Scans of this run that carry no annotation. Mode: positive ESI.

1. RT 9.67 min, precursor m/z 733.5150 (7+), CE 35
|mz|int|
|---|---|
|106.0496|819|
|129.1019|565|
|149.6079|207|
|149.6178|211|
|217.0817|237|
|637.5244|171|
|655.7470|305|
|655.9481|312|
|656.1480|185|
|656.3533|240|
|656.9293|206|
|671.3489|203|
|673.7488|212|
|674.3486|236|
|677.3500|310|
|677.5513|598|
|677.7516|333|
|677.9513|227|
|773.8966|191|
|774.3995|228|
|778.3832|383|
|778.8852|300|
|785.5680|176|
|796.3959|260|
|800.9024|184|
|801.1533|272|
|820.9194|193|
|821.9047|381|
|822.4042|403|
|823.4135|181|
|826.4296|238|
|830.9041|999|
|831.4066|883|
|831.9077|467|
|916.3694|188|
|1042.5035|185|

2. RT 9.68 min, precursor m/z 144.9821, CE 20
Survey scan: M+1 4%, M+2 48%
|mz|int|
|---|---|
|43.0177|12|
|62.9288|190|
|75.0258|39|
|81.0141|21|
|81.0697|12|
|93.0363|28|
|97.0073|14|
|99.0438|17|
|103.9553|519|
|104.0084|143|
|121.9659|999|
|122.0190|719|
|131.9615|59|
|144.9819|33|

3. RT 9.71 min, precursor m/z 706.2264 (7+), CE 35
|mz|int|
|---|---|
|129.1019|297|
|569.2560|328|
|592.3104|202|
|592.6448|149|
|700.2966|142|
|706.2258|401|
|756.6096|140|
|757.0110|140|
|757.3174|212|
|764.0673|149|
|764.4012|167|
|773.3126|188|
|773.8159|243|
|774.0171|617|
|774.2174|510|
|774.4182|534|
|774.6193|238|
|784.6228|184|
|784.8220|265|
|785.0229|173|
|788.0234|454|
|788.2244|999|
|788.4244|867|
|788.6252|818|
|788.8260|424|
|810.8407|214|
|811.0421|171|
|811.2425|255|
|835.4414|142|
|848.4539|133|
|886.3604|740|
|887.3627|336|
|887.9617|749|
|888.4634|702|
|888.9647|321|
|967.2682|133|

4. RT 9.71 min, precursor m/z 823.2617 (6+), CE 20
|mz|int|
|---|---|
|813.7545|25|
|813.9206|28|
|816.0933|48|
|816.2607|36|
|820.5966|35|
|820.7629|40|
|820.9312|54|
|821.0963|34|
|821.2635|37|
|823.2720|999|

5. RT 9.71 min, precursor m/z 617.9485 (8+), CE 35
|mz|int|
|---|---|
|129.1022|378|
|569.2559|871|
|592.3104|263|
|645.1821|268|
|645.3491|262|
|656.8548|376|
|657.0212|697|
|657.1886|571|
|657.3559|492|
|675.8685|614|
|676.0353|302|
|676.2025|380|
|689.7885|333|
|690.0755|404|
|694.3740|262|
|706.7132|248|
|706.8793|430|
|707.0463|326|
|707.2135|288|
|763.8984|325|
|764.0656|472|
|764.2321|438|
|764.4000|508|
|764.5674|323|
|773.3121|337|
|773.8153|431|
|774.0163|746|
|774.2163|647|
|774.4172|590|
|788.0226|516|
|788.2236|975|
|788.4237|999|
|788.6245|664|
|788.8257|259|
|887.9608|707|
|888.4620|503|

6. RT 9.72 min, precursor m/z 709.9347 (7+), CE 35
|mz|int|
|---|---|
|106.0496|554|
|129.1019|539|
|217.0818|240|
|635.1245|318|
|635.3248|273|
|635.5245|381|
|638.7293|362|
|638.9293|261|
|652.3434|275|
|655.5464|380|
|655.7468|992|
|655.9474|999|
|656.1479|520|
|656.3546|258|
|661.5458|242|
|745.3856|396|
|769.3918|289|
|769.6423|272|
|769.8903|326|
|773.6462|405|
|773.8956|649|
|774.1461|544|
|774.3976|316|
|778.3836|381|
|778.8852|240|
|798.1595|243|
|810.5819|290|
|821.9040|318|
|822.4070|405|
|826.1797|261|
|826.4298|425|
|826.6808|381|
|826.9308|264|
|830.9039|741|
|831.4075|599|
|831.9065|263|

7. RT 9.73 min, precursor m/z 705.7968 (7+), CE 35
|mz|int|
|---|---|
|129.1018|249|
|569.2559|200|
|592.3099|224|
|592.6443|124|
|705.7970|145|
|721.3983|120|
|724.8643|155|
|756.6093|163|
|757.3161|195|
|763.8981|154|
|764.0653|143|
|773.3126|179|
|773.8158|310|
|774.0166|789|
|774.2171|302|
|774.4166|257|
|784.4222|169|
|784.6213|194|
|784.8221|187|
|788.0235|502|
|788.2239|999|
|788.4244|569|
|788.6245|340|
|810.6403|123|
|810.8405|179|
|811.0421|125|
|811.2416|128|
|835.4405|132|
|886.3595|658|
|887.3638|208|
|887.9617|717|
|888.4625|487|
|888.9647|182|
|908.7431|142|
|945.5091|145|
|985.0266|116|

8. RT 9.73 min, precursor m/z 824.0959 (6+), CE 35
|mz|int|
|---|---|
|129.1019|566|
|226.1185|284|
|244.1291|213|
|592.3114|177|
|592.6445|175|
|784.4115|156|
|791.4119|157|
|820.5940|234|
|820.7609|254|
|820.9274|212|
|824.0968|433|
|886.3606|631|
|887.3634|229|
|887.9619|878|
|888.4632|999|
|888.9651|476|
|889.4665|199|
|913.6757|171|
|916.6774|293|
|916.8779|221|
|917.0789|470|
|917.2786|346|
|945.7630|163|
|967.2717|425|
|967.5198|439|
|967.7696|300|
|968.0209|185|
|984.7769|201|
|985.0276|507|
|985.2792|549|
|985.5283|446|
|985.7799|357|
|986.0294|163|
|1013.5494|163|
|1013.8018|190|
|1052.5499|158|

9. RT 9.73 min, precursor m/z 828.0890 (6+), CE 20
|mz|int|
|---|---|
|149.6150|8|
|810.5812|8|
|810.7541|8|
|815.7582|5|
|815.9202|7|
|818.5848|7|
|820.2529|6|
|820.4246|6|
|820.5919|13|
|820.7557|7|
|824.9199|10|
|825.0898|6|
|825.2563|16|
|825.4210|17|
|825.7546|5|
|828.0912|999|

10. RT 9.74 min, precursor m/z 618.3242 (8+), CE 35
|mz|int|
|---|---|
|129.1018|458|
|226.1183|280|
|569.2551|999|
|645.3483|341|
|645.5155|301|
|656.8533|413|
|657.0204|795|
|657.1877|590|
|657.3552|699|
|657.5216|376|
|675.8673|573|
|676.2017|365|
|689.7874|329|
|690.0742|447|
|690.2174|317|
|706.8782|460|
|707.0455|275|
|707.2120|465|
|764.0640|674|
|764.2308|422|
|764.3992|677|
|764.5663|331|
|773.3115|371|
|774.0156|822|
|774.2155|749|
|774.4171|615|
|774.6174|321|
|788.2231|955|
|788.4241|909|
|788.6240|932|
|788.8246|441|
|810.8404|372|
|811.0403|315|
|887.9592|650|
|888.4615|586|
|888.9622|260|

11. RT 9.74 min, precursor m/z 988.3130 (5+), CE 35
|mz|int|
|---|---|
|129.1019|492|
|226.1186|223|
|244.1290|201|
|887.9619|121|
|888.4616|128|
|942.4968|77|
|944.4923|103|
|966.9011|84|
|967.1017|102|
|967.3019|106|
|967.5083|91|
|977.5045|76|
|984.3072|104|
|984.5106|110|
|984.7098|186|
|984.9094|142|
|985.3033|79|
|988.3123|999|
|1052.0502|119|
|1052.5518|124|
|1093.0765|95|
|1105.5455|77|
|1141.3400|131|
|1141.5931|117|
|1141.8441|101|
|1145.3456|146|
|1145.5946|528|
|1145.8445|579|
|1146.0956|653|
|1146.3466|494|
|1146.5959|178|
|1146.8490|109|
|1180.6166|70|
|1289.6896|69|
|1313.0337|73|
|1313.3694|86|

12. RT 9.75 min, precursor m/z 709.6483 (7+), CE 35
|mz|int|
|---|---|
|106.0496|573|
|129.1020|490|
|149.6091|220|
|149.6190|200|
|217.0818|240|
|635.3248|327|
|635.5244|345|
|635.7253|228|
|638.7283|264|
|655.5464|198|
|655.7469|999|
|655.9476|735|
|656.1478|474|
|656.3511|411|
|707.3618|213|
|745.3854|253|
|745.6373|234|
|769.3888|295|
|769.6428|259|
|769.8887|250|
|773.6483|242|
|773.8961|502|
|774.1468|455|
|774.3967|221|
|778.3823|426|
|778.8848|206|
|819.4310|337|
|819.9333|257|
|822.4049|352|
|826.1810|204|
|826.4296|364|
|826.6807|505|
|830.9040|798|
|831.4052|588|
|831.9075|306|
|951.1465|205|

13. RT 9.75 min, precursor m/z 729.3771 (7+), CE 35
|mz|int|
|---|---|
|129.1019|395|
|569.2563|417|
|675.1936|260|
|717.0825|416|
|717.3714|433|
|718.9449|238|
|721.3714|483|
|721.6572|692|
|757.3165|314|
|773.3126|252|
|788.2230|271|
|788.6244|397|
|788.8215|264|
|789.6188|271|
|789.8175|276|
|792.2198|254|
|795.6210|269|
|795.8203|431|
|796.0253|290|
|796.2213|270|
|804.0261|274|
|804.2268|296|
|806.4287|428|
|806.6293|286|
|809.8283|542|
|810.0288|780|
|810.2292|593|
|810.4286|482|
|832.6497|276|
|886.3609|999|
|887.3647|437|
|887.9614|706|
|888.3625|262|
|888.4635|862|
|888.9643|388|
|889.4662|239|

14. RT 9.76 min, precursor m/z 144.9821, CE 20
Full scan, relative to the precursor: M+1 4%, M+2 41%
|mz|int|
|---|---|
|43.0177|14|
|62.9288|184|
|75.0258|40|
|80.9392|11|
|81.0141|27|
|81.0696|16|
|93.0364|34|
|97.0072|14|
|99.0440|11|
|103.9553|525|
|104.0084|130|
|121.9659|999|
|122.0189|693|
|131.9614|67|
|144.9818|41|

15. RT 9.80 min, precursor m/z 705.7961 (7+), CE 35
|mz|int|
|---|---|
|129.1021|285|
|569.2556|284|
|592.3112|139|
|592.6447|150|
|657.0222|194|
|657.1890|201|
|724.8642|147|
|756.8106|175|
|757.3171|193|
|764.4017|183|
|773.3121|256|
|773.8149|309|
|774.0168|527|
|774.2172|545|
|774.4182|383|
|774.6187|137|
|784.4171|169|
|784.6209|205|
|784.8220|354|
|785.0230|253|
|788.0226|362|
|788.2237|799|
|788.4246|999|
|788.6249|951|
|788.8265|285|
|810.8403|186|
|811.0411|355|
|811.2414|235|
|848.2497|162|
|848.4508|165|
|886.3597|803|
|887.3625|328|
|887.9610|934|
|888.4626|705|
|888.9633|330|
|985.2769|209|

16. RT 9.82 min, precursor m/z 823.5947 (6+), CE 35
|mz|int|
|---|---|
|129.1018|399|
|226.1183|165|
|244.1290|161|
|592.3104|165|
|592.6436|131|
|784.4151|154|
|820.4250|208|
|820.5939|230|
|820.7589|216|
|823.5953|650|
|835.4375|147|
|835.9397|121|
|886.3605|517|
|887.3647|174|
|887.9615|999|
|888.4628|822|
|888.9653|272|
|916.6771|366|
|916.8779|352|
|917.0782|250|
|917.2781|171|
|941.1484|119|
|945.5045|181|
|967.0187|160|
|967.2694|266|
|967.5190|383|
|967.7700|194|
|980.7710|117|
|983.5071|142|
|984.7773|206|
|985.0278|500|
|985.2776|332|
|985.5292|297|
|1013.5485|200|
|1052.0515|155|
|1121.8291|117|

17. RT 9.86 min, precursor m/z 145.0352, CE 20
|mz|int|
|---|---|
|43.0177|14|
|62.9288|186|
|72.0089|15|
|75.0258|49|
|78.9967|12|
|81.0141|25|
|93.0364|48|
|97.0074|14|
|99.0438|15|
|103.9553|573|
|104.0084|115|
|121.9659|999|
|122.0189|609|
|131.9614|58|
|145.0349|12|

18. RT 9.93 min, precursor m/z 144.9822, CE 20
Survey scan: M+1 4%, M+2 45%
|mz|int|
|---|---|
|43.0177|12|
|62.9288|182|
|72.0089|12|
|75.0258|53|
|80.9392|11|
|81.0140|21|
|81.0696|14|
|93.0363|47|
|97.0072|11|
|99.0438|16|
|103.9553|549|
|104.0083|110|
|121.9658|999|
|122.0189|566|
|131.9613|59|
|144.9818|36|

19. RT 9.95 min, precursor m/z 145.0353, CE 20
|mz|int|
|---|---|
|43.0177|11|
|62.9288|177|
|72.0087|12|
|75.0258|53|
|80.9392|11|
|81.0141|28|
|93.0363|45|
|99.0437|13|
|103.9553|526|
|104.0084|110|
|121.9658|999|
|122.0189|499|
|131.9614|58|

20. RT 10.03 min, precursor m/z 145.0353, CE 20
|mz|int|
|---|---|
|43.0177|14|
|62.9288|184|
|72.0088|12|
|75.0258|80|
|81.0140|22|
|81.0696|13|
|93.0364|54|
|103.9553|498|
|104.0084|98|
|121.9659|999|
|122.0189|548|
|131.9614|66|

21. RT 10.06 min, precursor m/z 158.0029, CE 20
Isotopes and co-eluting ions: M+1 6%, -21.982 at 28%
|mz|int|
|---|---|
|46.0286|38|
|56.9646|51|
|78.9968|232|
|79.0883|37|
|88.9554|36|
|95.0852|322|
|96.9607|65|
|97.0073|197|
|106.9916|999|
|114.9713|87|
|121.8617|44|
|125.0022|370|

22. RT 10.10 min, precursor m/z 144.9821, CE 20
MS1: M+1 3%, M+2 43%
|mz|int|
|---|---|
|43.0177|11|
|62.9288|184|
|72.0088|15|
|75.0258|82|
|80.9392|13|
|81.0141|25|
|81.0696|15|
|93.0364|67|
|103.9553|559|
|104.0084|108|
|121.9659|999|
|122.0190|570|
|131.9614|57|
|144.9819|43|

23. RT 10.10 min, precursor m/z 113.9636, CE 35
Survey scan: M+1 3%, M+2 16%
|mz|int|
|---|---|
|40.9871|35|
|41.0384|29|
|42.0337|91|
|43.0177|35|
|43.0541|20|
|44.0129|27|
|55.0178|11|
|55.0541|15|
|58.0649|26|
|58.9976|42|
|61.0102|20|
|62.0236|90|
|62.9894|14|
|67.0541|12|
|68.0492|13|
|69.0697|48|
|71.0289|999|
|72.9369|57|
|73.0466|151|
|79.0208|11|
|79.0540|36|
|80.0342|177|
|82.0136|72|
|86.0598|18|
|90.9475|20|
|91.0571|107|
|96.0805|20|
|100.0241|49|

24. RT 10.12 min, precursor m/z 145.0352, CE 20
|mz|int|
|---|---|
|43.0177|12|
|62.9288|184|
|72.0088|20|
|75.0258|105|
|80.9391|12|
|81.0140|24|
|81.0696|21|
|93.0364|69|
|99.0437|16|
|103.9553|557|
|104.0083|121|
|121.9658|999|
|122.0189|586|
|131.9614|64|

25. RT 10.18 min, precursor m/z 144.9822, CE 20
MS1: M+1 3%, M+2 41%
|mz|int|
|---|---|
|62.9288|189|
|72.0088|17|
|75.0258|84|
|80.9392|13|
|81.0140|32|
|90.0194|11|
|93.0364|72|
|97.0073|11|
|103.9553|533|
|104.0084|101|
|121.9659|999|
|122.0189|496|
|131.9614|61|
|144.9818|35|

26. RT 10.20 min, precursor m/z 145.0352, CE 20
|mz|int|
|---|---|
|62.9288|190|
|72.0088|11|
|75.0258|85|
|80.9392|14|
|81.0140|23|
|90.0192|10|
|93.0363|69|
|99.0437|11|
|103.9553|562|
|104.0083|87|
|121.9658|999|
|122.0189|429|
|131.9613|50|

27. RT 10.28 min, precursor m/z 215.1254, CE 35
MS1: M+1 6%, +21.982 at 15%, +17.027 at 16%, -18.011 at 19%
|mz|int|
|---|---|
|43.0178|721|
|67.0540|373|
|75.0259|563|
|81.0696|727|
|93.0362|907|
|95.0853|669|
|97.0645|721|
|109.0644|527|
|123.1645|330|
|131.8342|339|
|215.1248|999|

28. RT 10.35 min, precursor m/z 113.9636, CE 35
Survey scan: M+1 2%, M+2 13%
|mz|int|
|---|---|
|40.9871|41|
|41.0385|18|
|42.0337|103|
|43.0177|18|
|43.0542|13|
|44.0129|24|
|55.0541|17|
|58.0649|23|
|58.9976|37|
|61.0102|18|
|62.0236|93|
|62.9895|20|
|68.0494|15|
|69.0696|34|
|71.0289|999|
|72.9369|27|
|73.0466|134|
|77.0080|13|
|79.0540|30|
|80.0341|149|
|82.0135|57|
|86.0598|11|
|90.9474|23|
|91.0571|123|
|96.0805|14|
|100.0241|59|

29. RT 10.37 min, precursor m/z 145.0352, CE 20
|mz|int|
|---|---|
|62.9288|203|
|72.0088|13|
|75.0258|94|
|81.0141|32|
|93.0364|86|
|103.9553|554|
|104.0084|78|
|121.9659|999|
|122.0189|405|
|131.9614|67|

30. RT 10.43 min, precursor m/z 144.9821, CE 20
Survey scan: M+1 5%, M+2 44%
|mz|int|
|---|---|
|62.9288|188|
|72.0088|10|
|75.0258|80|
|80.9393|10|
|81.0141|35|
|93.0364|71|
|103.9553|511|
|104.0084|72|
|121.9659|999|
|122.0190|349|
|131.9614|59|
|144.9818|44|

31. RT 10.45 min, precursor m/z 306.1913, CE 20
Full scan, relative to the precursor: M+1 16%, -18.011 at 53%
|mz|int|
|---|---|
|52.9514|713|
|63.0739|699|
|87.0051|711|
|101.0597|999|
|116.8434|872|
|123.0803|731|
|157.2063|770|
|164.8127|863|
|196.9961|770|

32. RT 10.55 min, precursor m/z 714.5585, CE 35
|mz|int|
|---|---|
|260.1059|249|
|602.3459|249|
|602.6811|405|
|635.3668|250|
|653.9569|661|
|654.0570|999|
|654.1579|708|
|654.2578|324|
|654.3592|298|
|713.0580|811|
|714.5588|286|

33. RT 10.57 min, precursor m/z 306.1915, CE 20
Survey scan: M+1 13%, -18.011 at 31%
|mz|int|
|---|---|
|52.0539|451|
|65.0712|461|
|97.0486|516|
|97.0647|799|
|115.0752|999|
|125.0595|488|
|133.9790|469|
|141.0904|530|
|147.8219|461|
|150.8590|440|
|282.9361|535|

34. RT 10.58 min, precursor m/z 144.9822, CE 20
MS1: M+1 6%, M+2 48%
|mz|int|
|---|---|
|43.0177|10|
|62.9288|191|
|72.0088|15|
|75.0258|77|
|80.9392|11|
|81.0141|31|
|90.0194|10|
|93.0364|62|
|103.9553|511|
|104.0084|59|
|121.9659|999|
|122.0189|331|
|131.9614|65|
|144.9818|40|

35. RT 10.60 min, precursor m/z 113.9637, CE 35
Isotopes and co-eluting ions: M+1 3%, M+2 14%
|mz|int|
|---|---|
|40.9871|29|
|41.0385|15|
|42.0337|94|
|43.0177|15|
|44.0130|16|
|55.0541|15|
|58.0649|16|
|58.9976|37|
|62.0236|95|
|62.9896|10|
|69.0697|14|
|71.0289|999|
|72.9369|32|
|73.0466|115|
|79.0208|12|
|79.0539|25|
|80.0341|188|
|82.0135|67|
|90.9473|13|
|91.0571|111|
|100.0241|42|

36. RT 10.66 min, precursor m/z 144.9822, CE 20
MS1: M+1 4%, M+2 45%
|mz|int|
|---|---|
|62.9288|180|
|72.0088|14|
|75.0258|48|
|80.9391|11|
|81.0140|32|
|90.0193|11|
|93.0363|48|
|99.0438|10|
|103.9552|531|
|104.0083|59|
|121.9658|999|
|122.0188|314|
|131.9613|61|
|144.9818|41|

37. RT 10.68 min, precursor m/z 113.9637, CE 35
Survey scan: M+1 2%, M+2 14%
|mz|int|
|---|---|
|40.9871|32|
|41.0385|19|
|42.0337|103|
|43.0177|22|
|43.0541|11|
|44.0130|23|
|44.0494|14|
|55.0541|17|
|58.0650|14|
|58.9976|38|
|61.0102|23|
|62.0236|77|
|62.9896|10|
|68.0493|13|
|69.0696|22|
|71.0289|999|
|72.9369|26|
|73.0465|144|
|77.0081|16|
|79.0208|18|
|79.0539|22|
|80.0341|187|
|82.0135|74|
|86.0597|11|
|90.9476|13|
|91.0571|116|
|96.0804|20|
|100.0241|42|

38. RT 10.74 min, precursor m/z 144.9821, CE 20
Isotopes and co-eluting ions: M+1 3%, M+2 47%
|mz|int|
|---|---|
|43.0177|11|
|62.9288|195|
|75.0258|54|
|81.0141|35|
|93.0364|46|
|103.9553|536|
|104.0084|55|
|109.1009|12|
|121.9658|999|
|122.0189|314|
|131.9614|62|
|144.9818|43|

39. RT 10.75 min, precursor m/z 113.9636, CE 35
|mz|int|
|---|---|
|40.9871|34|
|41.0384|24|
|42.0337|113|
|43.0177|28|
|43.0541|13|
|44.0129|13|
|44.0493|13|
|55.0541|15|
|58.0649|22|
|58.9976|51|
|61.0102|16|
|62.0236|116|
|68.0493|12|
|69.0696|22|
|71.0288|999|
|72.9368|24|
|73.0465|139|
|77.0081|16|
|79.0208|11|
|79.0539|16|
|80.0341|181|
|82.0135|82|
|90.9474|12|
|91.0570|112|
|96.0806|15|
|100.0240|53|

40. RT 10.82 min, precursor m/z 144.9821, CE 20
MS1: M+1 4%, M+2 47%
|mz|int|
|---|---|
|62.9288|179|
|75.0258|44|
|80.9392|11|
|81.0141|34|
|90.0194|13|
|93.0364|35|
|103.9553|501|
|104.0084|50|
|121.9659|999|
|122.0189|273|
|131.9614|62|
|144.9819|53|

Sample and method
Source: Homo sapiens
Instrument: Thermo Orbitrap Fusion Lumos Tribrid
Method: reversed-phase positive mode
Health: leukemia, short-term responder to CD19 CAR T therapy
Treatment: untreated control
Material: CAR-T cells
Sample: outcome: Short term responders
Data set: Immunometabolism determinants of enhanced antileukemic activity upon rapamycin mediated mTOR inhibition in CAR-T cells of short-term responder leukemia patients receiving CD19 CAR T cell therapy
